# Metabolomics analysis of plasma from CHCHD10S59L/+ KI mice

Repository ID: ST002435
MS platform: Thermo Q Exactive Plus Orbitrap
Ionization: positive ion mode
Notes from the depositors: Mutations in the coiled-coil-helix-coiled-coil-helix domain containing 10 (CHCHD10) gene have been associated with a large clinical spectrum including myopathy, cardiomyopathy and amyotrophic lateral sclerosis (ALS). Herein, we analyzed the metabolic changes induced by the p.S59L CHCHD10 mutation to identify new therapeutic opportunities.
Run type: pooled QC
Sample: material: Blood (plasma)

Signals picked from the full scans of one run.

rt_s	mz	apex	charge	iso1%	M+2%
500	813.687	2.3e6	1	52	-
500	811.672	2.0e6	-	-	-
500	658.408	1.1e6	1	37	-
500	674.382	9.5e5	-	-	-
500	704.452	7.3e5	1	41	-
500	684.411	5.6e5	1	49	-
501	187.108	2.2e6	1	10	-
503	319.151	1.7e6	-	-	-
504	146.981	7.5e5	-	-	-
504	313.188	5.0e5	-	-	-
504	114.067	6.9e5	-	-	-
505	83.061	1.4e6	1	5	-
505	785.656	1.0e6	1	49	22
505	158.093	7.5e5	-	-	-
505	674.404	5.6e5	-	-	-
505	182.986	2.5e6	-	-	-
505	144.982	1.9e6	-	-	-
505	58.066	8.0e5	-	-	-
505	114.092	7.8e5	-	-	-
505	122.097	1.2e6	-	-	-
505	131.118	4.9e5	-	-	-
506	146.981	8.5e5	-	-	-
506	653.424	5.5e5	-	-	-
506	59.074	5.6e5	-	-	-
506	60.082	5.3e5	-	-	-
507	652.420	1.7e6	-	-	-
507	660.425	1.3e6	1	38	-
507	58.066	2.0e6	1	5	-
507	662.404	7.9e5	-	-	-
507	718.432	7.1e5	1	49	-
508	161.131	2.6e6	-	-	-
508	101.060	2.2e6	1	11	-
508	141.959	1.8e6	-	-	-
508	59.074	8.5e5	-	-	-
508	238.111	6.9e5	-	-	-
508	116.071	2.8e6	-	-	-
509	60.082	7.1e5	-	-	-
509	184.986	5.4e5	-	-	-
510	174.076	6.0e5	-	-	-
510	632.394	1.2e6	1	42	-
510	645.400	1.0e6	-	-	-
510	648.425	1.2e6	1	38	-
510	180.004	6.2e5	-	-	-
511	160.112	3.3e6	-	-	-
511	160.080	1.8e6	-	-	-
511	230.089	6.7e5	-	-	-
511	58.066	1.9e6	-	-	-
511	101.060	1.6e6	-	-	-
511	86.061	8.1e5	-	-	-
511	316.176	5.3e5	-	-	-
511	60.082	5.7e5	-	-	-
512	59.074	7.5e5	-	-	-
512	624.421	7.1e5	-	-	-
512	151.116	5.8e5	-	-	-
512	106.087	1.6e6	-	-	-
512	714.377	1.3e6	1	40	-
512	623.417	1.8e6	-	-	-
512	318.096	1.3e6	1	19	-
512	704.415	1.3e6	1	41	-
513	698.403	1.1e6	1	44	-
513	160.188	1.0e6	-	-	-
513	648.390	9.1e5	1	38	-
513	302.122	1.4e6	-	-	-
513	164.030	9.5e5	-	-	-
513	84.045	7.6e5	-	-	-
513	639.413	8.7e5	-	-	-
513	808.573	6.0e5	1	57	-
514	732.447	6.9e5	-	-	-
514	88.076	1.6e6	-	-	-
514	144.102	9.8e5	-	-	-
514	113.964	6.0e5	-	-	-
514	60.045	4.8e5	-	-	-
514	103.059	5.6e5	-	-	-
514	281.143	5.5e5	-	-	-
514	638.405	8.2e5	-	-	-
515	644.392	5.1e5	-	-	-
515	646.410	2.1e6	1	37	-
515	661.395	5.1e5	-	-	-
515	660.389	5.0e5	-	-	-
515	660.365	4.8e5	-	-	-
515	729.593	6.6e5	-	-	-
515	634.410	1.1e6	1	39	-
516	238.100	1.1e6	-	-	-
516	245.150	8.6e5	-	-	-
516	217.119	6.9e5	-	-	-
516	589.434	2.5e6	1	37	8
516	170.118	9.8e5	-	-	-
516	305.162	7.4e5	1	19	-
516	114.067	6.8e5	-	-	-
518	611.416	1.0e6	1	32	7
518	731.608	5.0e5	-	-	-
520	141.959	1.1e6	-	-	-
521	84.082	1.9e6	1	7	-
521	216.099	1.3e6	-	-	-
521	358.209	4.8e5	1	21	-
521	74.097	9.2e5	-	-	-
521	678.436	8.8e5	-	-	-
521	526.195	8.0e5	-	-	-
521	650.441	6.7e5	-	-	-
521	159.066	5.9e5	-	-	-
521	634.374	4.8e5	-	-	-
522	90.056	6.6e5	-	-	-
522	85.029	7.3e5	-	-	-
522	525.191	3.0e6	-	-	-
522	319.151	1.1e6	-	-	-
522	220.144	6.2e5	-	-	-
522	621.398	5.5e5	-	-	-
523	74.097	9.2e5	-	-	-
523	173.129	7.6e5	-	-	-
523	85.029	7.4e5	-	-	-
524	552.367	5.2e5	1	35	-
524	722.463	4.9e5	1	34	-
524	72.082	8.3e5	-	-	-
526	146.981	7.6e5	-	-	-
526	741.534	1.5e6	1	49	17
526	511.176	4.9e5	-	-	-
526	172.072	8.5e5	1	7	-
527	638.405	3.4e6	1	36	-
527	304.176	1.1e6	1	19	-
527	725.559	1.7e6	1	45	12
528	701.562	3.7e6	1	42	-
528	644.392	1.0e6	1	34	-
528	660.365	9.1e5	1	41	13
528	666.473	7.1e5	1	39	10
528	723.544	6.5e5	1	51	-
528	739.518	6.0e5	1	39	-
528	494.326	5.1e5	-	-	-
528	184.074	9.0e5	-	-	-
529	202.119	1.7e6	-	-	-
529	159.970	5.1e5	-	-	-
529	127.051	1.4e6	-	-	-
529	273.182	6.3e5	-	-	-
529	124.040	6.8e5	-	-	-
530	623.413	2.8e6	1	22	5
530	689.562	1.5e6	1	44	9
531	215.114	1.6e6	1	10	-
531	141.959	1.3e6	-	-	-
531	637.392	6.8e5	-	-	-
531	91.059	1.5e6	1	14	-
531	259.166	8.7e5	1	16	-
532	636.389	1.9e6	-	-	-
532	690.907	5.6e5	1	50	-
533	680.416	6.2e5	1	40	-
533	664.420	4.9e5	-	-	-
533	88.076	1.2e6	-	-	-
533	106.051	5.6e5	-	-	-
533	116.038	1.1e6	-	-	-
534	98.061	5.5e5	-	-	-
534	650.405	1.6e6	-	-	-
534	144.066	2.2e6	-	-	-
534	400.117	1.5e6	1	21	-
534	215.996	1.0e6	-	-	-
534	285.054	9.2e5	1	10	29
534	620.394	2.2e6	1	34	-
534	160.035	1.1e6	-	-	-
534	422.099	9.2e5	1	15	-
534	307.036	7.3e5	-	-	-
534	675.546	5.6e5	1	40	-
535	638.276	8.4e5	1	44	-
535	61.041	6.8e5	-	-	-
535	323.010	4.8e5	-	-	-
535	651.408	6.7e5	1	25	-
535	68.050	6.4e5	-	-	-
535	88.040	6.0e5	-	-	-
536	299.172	2.4e6	1	13	-
536	117.068	1.8e6	-	-	-
536	608.394	1.1e6	-	-	-
536	285.181	7.3e5	-	-	-
536	290.135	4.9e5	-	-	-
537	186.113	2.3e6	-	-	-
537	302.208	1.8e6	1	15	-
537	217.119	5.8e5	-	-	-
537	176.067	1.3e6	-	-	-
537	609.401	7.6e5	-	-	-
537	706.431	5.6e5	-	-	-
538	692.416	1.1e6	-	-	-
538	475.139	7.8e5	1	33	-
538	319.151	7.5e5	-	-	-
539	203.140	1.7e6	1	13	-
539	266.124	7.1e5	-	-	-
539	523.856	6.8e5	-	-	-
539	131.082	6.3e5	-	-	-
539	500.840	6.1e5	1	42	26
540	305.135	6.9e5	-	-	-
540	232.093	7.5e5	1	10	-
540	289.140	7.0e5	-	-	-
540	310.129	5.7e5	-	-	-
540	246.084	4.9e5	-	-	-
541	88.040	3.4e6	-	-	-
541	344.135	7.3e5	-	-	-
541	339.167	6.4e5	-	-	-
541	638.441	1.4e6	1	38	9
541	244.119	5.4e5	-	-	-
541	624.389	2.6e6	-	-	-
541	83.061	1.6e6	-	-	-
541	312.112	1.4e6	-	-	-
541	294.155	1.9e6	-	-	-
541	155.082	6.3e5	1	12	-
542	173.092	2.4e6	1	8	-
542	625.393	9.5e5	1	25	-
542	337.140	5.3e5	1	22	-
542	276.145	1.7e6	-	-	-
542	243.109	1.4e6	-	-	-
542	294.101	7.0e5	-	-	-
542	497.160	5.8e5	1	29	-
543	142.948	5.2e5	-	-	-
543	88.076	1.6e6	-	-	-
543	291.908	8.4e5	-	-	-
543	121.967	7.4e5	-	-	-
544	103.956	8.3e5	-	-	-
544	276.181	7.7e5	-	-	-
544	330.203	1.2e6	1	17	-
544	186.077	7.0e5	-	-	-
544	146.981	2.7e6	-	-	-
544	328.140	8.5e5	-	-	-
544	413.139	4.9e5	-	-	-
545	622.373	1.1e6	1	35	-
545	324.193	7.7e5	1	19	-
545	202.083	2.5e6	1	8	-
546	120.066	1.3e6	1	6	-
546	166.087	1.8e6	1	10	-
546	156.041	7.4e5	-	-	-
546	247.058	1.4e6	1	8	-
546	608.467	1.0e6	1	37	-
547	575.418	1.9e6	1	35	7
547	98.985	5.6e5	-	-	-
547	238.055	5.4e5	-	-	-
547	86.061	3.3e6	1	5	-
547	154.050	9.0e5	-	-	-
547	114.056	7.4e5	-	-	-
548	552.404	6.8e5	-	-	-
548	331.224	3.1e6	1	18	-
548	68.050	6.1e5	-	-	-
551	247.141	2.3e6	1	11	-
551	144.102	1.2e6	-	-	-
552	606.451	6.2e5	1	34	-
552	178.071	1.1e6	-	-	-
552	581.366	5.0e5	-	-	-
552	148.133	1.6e6	1	11	-
552	296.133	6.5e5	1	11	-
553	74.097	9.5e5	1	5	-
553	580.363	1.3e6	-	-	-
553	550.388	1.0e6	1	29	-
553	511.176	2.1e6	1	27	-
553	84.082	8.1e5	-	-	-
554	538.388	7.6e5	1	32	-
555	187.108	6.2e5	-	-	-
555	301.151	6.5e5	-	-	-
556	98.097	6.9e5	1	10	-
556	580.435	1.1e6	1	38	9
557	104.071	9.5e5	-	-	-
557	269.114	6.7e5	-	-	-
557	157.061	6.2e5	-	-	-
558	434.303	9.1e5	1	29	-
558	344.230	2.7e6	1	18	12
558	204.044	8.6e5	-	-	-
558	246.109	7.2e5	-	-	-
559	171.077	7.0e5	-	-	-
559	372.168	6.4e5	1	15	-
559	305.135	7.1e5	1	13	-
559	189.087	7.0e5	-	-	-
559	342.140	5.8e5	-	-	-
559	131.054	9.2e5	-	-	-
559	548.373	5.4e5	-	-	-
560	311.125	2.6e6	1	17	-
560	166.087	1.4e6	-	-	-
560	506.361	6.1e5	1	26	-
560	562.329	6.1e5	-	-	-
560	241.130	6.1e5	-	-	-
560	527.381	7.0e5	-	-	-
561	262.104	4.9e5	-	-	-
561	184.074	3.5e6	1	6	-
562	546.357	3.6e6	1	32	6
562	330.203	1.2e6	1	21	-
562	125.000	6.3e5	-	-	-
562	608.394	9.3e5	1	34	11
562	618.378	7.1e5	1	39	-
562	578.419	1.4e6	1	34	6
562	186.077	5.8e5	-	-	-
562	173.021	2.2e6	1	6	-
563	652.384	1.8e6	1	34	10
563	319.151	1.3e6	-	-	-
563	217.119	7.5e5	-	-	-
563	164.092	5.8e5	-	-	-
563	203.103	3.0e6	1	12	-
563	398.139	1.7e6	1	20	-
563	666.400	1.1e6	-	-	-
563	147.077	7.4e5	-	-	-
563	176.092	3.0e6	1	9	-
563	248.113	4.9e5	-	-	-
563	114.067	1.1e6	-	-	-
563	162.113	1.0e6	1	8	-
564	560.313	5.1e5	1	32	-
564	152.071	1.4e6	-	-	-
564	204.099	6.5e5	-	-	-
564	638.276	3.2e6	1	39	-
564	542.325	1.3e6	1	34	-
564	302.172	7.3e5	1	15	-
564	159.077	5.9e5	-	-	-
565	219.098	1.2e6	-	-	-
565	285.156	8.6e5	1	12	-
565	58.066	7.5e5	-	-	-
565	85.029	3.2e6	-	-	-
566	510.357	2.3e6	1	33	-
566	106.087	1.6e6	-	-	-
566	175.083	9.4e5	-	-	-
566	480.346	1.6e6	1	28	-
566	275.124	1.3e6	-	-	-
566	148.122	5.8e5	-	-	-
566	58.066	2.0e6	-	-	-
566	59.074	1.3e6	-	-	-
566	204.049	1.1e6	-	-	-
567	102.092	8.8e5	-	-	-
567	246.109	2.2e6	-	-	-
567	720.446	8.6e5	-	-	-
567	247.129	3.4e6	1	14	-
567	204.352	5.2e5	-	-	-
568	58.066	3.5e6	-	-	-
568	58.065	6.8e5	-	-	-
568	299.172	6.7e5	-	-	-
568	100.112	8.7e5	-	-	-
568	226.105	1.2e6	-	-	-
568	203.895	7.2e5	-	-	-
568	147.115	5.9e5	-	-	-
568	61.041	7.9e5	-	-	-
569	408.244	2.1e6	-	-	-
569	59.074	2.0e6	-	-	-
569	60.082	1.1e6	-	-	-
569	131.090	6.4e5	-	-	-
569	242.079	5.6e5	-	-	-
569	102.092	1.3e6	-	-	-
569	740.874	4.9e5	-	-	-
570	572.372	9.7e5	-	-	-
570	204.504	6.0e5	-	-	-
570	723.457	5.1e5	-	-	-
570	86.032	5.8e5	-	-	-
570	330.074	6.2e5	-	-	-
571	204.201	2.8e6	1	12	-
571	83.061	1.3e6	-	-	-
571	88.076	1.3e6	-	-	-
571	309.095	6.8e5	-	-	-
571	205.156	6.4e5	-	-	-
571	204.044	1.2e6	-	-	-
571	171.150	6.0e5	-	-	-
571	433.128	8.4e5	-	-	-
571	508.341	5.1e5	-	-	-
571	149.024	5.2e5	-	-	-
572	223.053	6.0e5	-	-	-
573	497.160	2.4e6	1	29	-
573	534.297	2.3e6	-	-	-
573	590.323	1.1e6	-	-	-
573	606.297	7.4e5	1	32	-
573	699.458	6.0e5	1	46	-
573	87.056	1.5e6	-	-	-
573	161.092	5.2e5	-	-	-
573	535.301	6.8e5	-	-	-
574	518.323	3.4e6	1	26	-
574	114.067	1.4e6	-	-	-
574	104.108	2.4e6	1	6	-
574	87.056	1.9e6	-	-	-
574	116.035	6.3e5	-	-	-
574	651.411	4.9e5	1	43	-
574	217.130	1.8e6	1	10	-
574	88.076	1.0e6	-	-	-
575	699.411	2.2e6	1	41	-
575	125.000	8.7e5	-	-	-
575	110.028	2.3e6	-	-	-
576	571.360	5.6e5	-	-	-
576	548.373	2.2e6	-	-	-
576	276.145	1.5e6	-	-	-
577	506.361	1.1e6	-	-	-
577	536.373	9.9e5	-	-	-
577	549.376	8.7e5	-	-	-
577	658.451	5.2e5	-	-	-
578	394.217	6.1e5	-	-	-
578	494.325	2.8e6	-	-	-
578	563.332	1.8e6	-	-	-
578	525.287	1.5e6	1	28	-
578	582.297	1.1e6	-	-	-
578	566.323	1.1e6	-	-	-
578	87.080	5.3e5	-	-	-
578	677.427	1.6e6	1	39	-
578	232.002	6.0e5	-	-	-
579	110.009	2.4e6	-	-	-
579	115.051	5.7e5	-	-	-
579	72.056	5.6e5	-	-	-
579	170.033	2.6e6	-	-	-
579	136.048	2.4e6	-	-	-
579	285.129	1.1e6	-	-	-
579	579.206	6.8e5	-	-	-
579	666.426	1.7e6	2	71	-
579	339.210	7.0e5	2	62	-
579	182.041	6.3e5	-	-	-
579	285.116	5.0e5	-	-	-
579	416.199	5.0e5	-	-	-
580	200.052	2.0e6	-	-	-
580	547.256	1.6e6	1	32	-
580	808.486	1.2e6	1	43	-
580	600.890	6.5e5	2	78	-
580	862.575	5.7e5	2	71	-
